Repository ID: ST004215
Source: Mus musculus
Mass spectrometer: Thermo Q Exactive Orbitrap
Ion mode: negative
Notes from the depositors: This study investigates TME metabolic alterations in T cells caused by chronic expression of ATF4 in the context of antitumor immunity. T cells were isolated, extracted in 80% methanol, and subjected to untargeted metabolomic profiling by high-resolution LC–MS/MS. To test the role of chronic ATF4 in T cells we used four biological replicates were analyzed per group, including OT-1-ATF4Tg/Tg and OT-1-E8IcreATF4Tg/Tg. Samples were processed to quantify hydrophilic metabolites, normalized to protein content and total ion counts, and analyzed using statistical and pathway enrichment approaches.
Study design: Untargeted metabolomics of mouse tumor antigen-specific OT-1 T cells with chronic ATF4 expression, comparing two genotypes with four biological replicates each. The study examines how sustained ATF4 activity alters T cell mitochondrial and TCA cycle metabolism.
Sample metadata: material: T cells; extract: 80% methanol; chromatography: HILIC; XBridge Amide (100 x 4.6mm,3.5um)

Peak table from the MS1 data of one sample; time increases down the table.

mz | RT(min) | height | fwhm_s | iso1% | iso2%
76.0122 | 5.49 | 2.0e4 | 12 | - | -
124.0016 | 5.52 | 6.0e4 | 96 | - | -
160.9412 | 5.52 | 4.7e4 | 26 | - | -
554.3469 | 5.55 | 4.2e4 | 9 | - | -
134.0538 | 5.55 | 2.7e4 | 55 | - | -
274.1195 | 5.55 | 2.7e4 | 116 | - | -
169.9916 | 5.55 | 2.5e4 | 43 | - | -
124.0509 | 5.55 | 2.5e4 | 36 | - | -
213.1493 | 5.55 | 2.1e4 | 26 | - | -
130.0985 | 5.57 | 5.6e4 | 55 | - | -
116.1050 | 5.57 | 4.6e4 | 75 | - | -
170.0459 | 5.57 | 2.1e4 | 50 | - | -
73.0296 | 5.60 | 2.5e5 | 289 | - | -
89.0479 | 5.60 | 7.2e4 | 19 | - | -
243.1600 | 5.60 | 5.3e4 | 55 | - | -
61.0203 | 5.60 | 3.3e4 | 10 | - | -
194.9059 | 5.60 | 2.7e4 | 53 | - | -
185.1547 | 5.60 | 2.5e4 | 27 | - | -
127.0764 | 5.60 | 2.3e4 | 56 | - | -
203.0826 | 5.60 | 2.1e4 | 46 | - | -
118.0410 | 5.60 | 2.0e4 | 15 | - | -
120.0666 | 5.63 | 5.1e4 | 74 | - | -
119.1714 | 5.63 | 3.5e4 | 27 | - | -
198.0536 | 5.63 | 2.7e4 | 58 | - | -
164.2923 | 5.63 | 2.1e4 | 9 | - | -
116.0775 | 5.66 | 3.6e4 | 15 | - | -
138.0306 | 5.66 | 2.5e4 | 26 | - | -
176.0927 | 5.66 | 2.3e4 | 45 | - | -
118.8979 | 5.66 | 2.1e4 | 9 | - | -
89.1128 | 5.69 | 1.6e5 | 12 | - | -
129.9309 | 5.69 | 1.6e5 | 21 | - | -
88.9361 | 5.69 | 1.1e5 | 21 | - | -
116.2030 | 5.69 | 7.8e4 | 15 | - | -
129.0603 | 5.69 | 3.7e4 | 24 | - | -
198.1136 | 5.69 | 2.4e4 | 39 | - | -
257.1758 | 5.69 | 2.3e4 | 10 | - | -
271.2276 | 5.69 | 2.3e4 | 24 | - | -
223.0198 | 5.72 | 6.5e4 | 96 | - | -
119.0001 | 5.72 | 2.3e4 | 111 | - | -
68.9957 | 5.72 | 2.0e4 | 19 | - | -
130.0823 | 5.75 | 3.1e5 | 29 | - | -
89.0218 | 5.75 | 2.0e5 | 44 | - | -
116.0675 | 5.75 | 9.4e4 | 34 | - | -
143.0212 | 5.75 | 4.5e4 | 65 | - | -
130.0730 | 5.75 | 4.1e4 | 41 | - | -
119.0305 | 5.75 | 4.0e4 | 86 | - | -
94.9807 | 5.75 | 3.5e4 | 65 | - | -
202.0262 | 5.75 | 2.8e4 | 63 | - | -
254.2206 | 5.75 | 2.4e4 | 39 | - | -
163.0149 | 5.75 | 2.1e4 | 72 | - | -
190.0544 | 5.77 | 3.9e5 | 26 | - | -
99.0086 | 5.77 | 9.0e4 | 22 | - | -
130.0967 | 5.77 | 5.2e4 | 33 | - | -
161.0819 | 5.77 | 3.2e4 | 24 | - | -
172.9578 | 5.77 | 2.6e4 | 45 | - | -
161.0356 | 5.77 | 2.1e4 | 22 | - | -
172.0403 | 5.77 | 2.0e4 | 45 | - | -
130.1032 | 5.80 | 7.3e4 | 26 | - | -
149.0648 | 5.80 | 7.1e4 | 150 | - | -
152.0646 | 5.80 | 2.5e4 | 84 | - | -
157.0699 | 5.80 | 2.5e4 | 19 | - | -
152.0466 | 5.80 | 2.3e4 | 82 | - | -
121.0340 | 5.80 | 2.2e4 | 12 | - | -
184.0614 | 5.80 | 2.0e4 | 48 | - | -
89.0336 | 5.83 | 5.3e4 | 19 | - | -
130.1269 | 5.86 | 1.2e5 | 33 | - | -
181.0506 | 5.86 | 1.1e5 | 22 | - | -
468.3441 | 5.86 | 6.0e4 | 14 | - | -
444.3000 | 5.86 | 4.4e4 | 10 | - | -
130.0512 | 5.89 | 3.2e5 | 27 | - | -
89.1134 | 5.89 | 9.8e4 | 9 | - | -
115.9414 | 5.89 | 5.0e4 | 36 | - | -
116.2038 | 5.89 | 4.6e4 | 12 | - | -
119.0393 | 5.89 | 4.5e4 | 43 | - | -
129.0608 | 5.89 | 4.2e4 | 31 | - | -
212.0904 | 5.89 | 2.6e4 | 55 | - | -
118.8990 | 5.89 | 2.3e4 | 36 | - | -
129.9318 | 5.92 | 1.4e5 | 39 | - | -
176.0387 | 5.92 | 1.1e5 | 34 | - | -
116.0757 | 5.92 | 9.8e4 | 36 | - | -
241.1808 | 5.92 | 2.5e4 | 60 | - | -
111.0451 | 5.92 | 2.5e4 | 21 | - | -
140.0718 | 5.92 | 2.1e4 | 19 | - | -
130.0660 | 5.95 | 2.9e4 | 22 | - | -
164.0784 | 5.95 | 2.7e4 | 33 | - | -
124.0512 | 5.95 | 2.1e4 | 17 | - | -
116.0676 | 5.97 | 9.9e4 | 24 | - | -
127.0013 | 5.97 | 6.9e4 | 138 | - | -
119.0314 | 5.97 | 3.6e4 | 70 | - | -
164.0646 | 5.97 | 3.0e4 | 34 | - | -
253.1442 | 5.97 | 2.7e4 | 12 | - | -
174.0230 | 5.97 | 2.4e4 | 15 | - | -
270.2518 | 5.97 | 2.4e4 | 21 | - | -
94.0298 | 5.97 | 2.1e4 | 15 | - | -
248.9731 | 6.00 | 1.1e5 | 99 | - | -
132.8678 | 6.00 | 3.6e4 | 34 | - | -
156.0014 | 6.00 | 3.4e4 | 138 | - | -
120.0383 | 6.03 | 2.5e5 | 36 | - | -
201.0255 | 6.03 | 2.3e5 | 51 | - | -
166.0179 | 6.03 | 2.1e5 | 19 | - | -
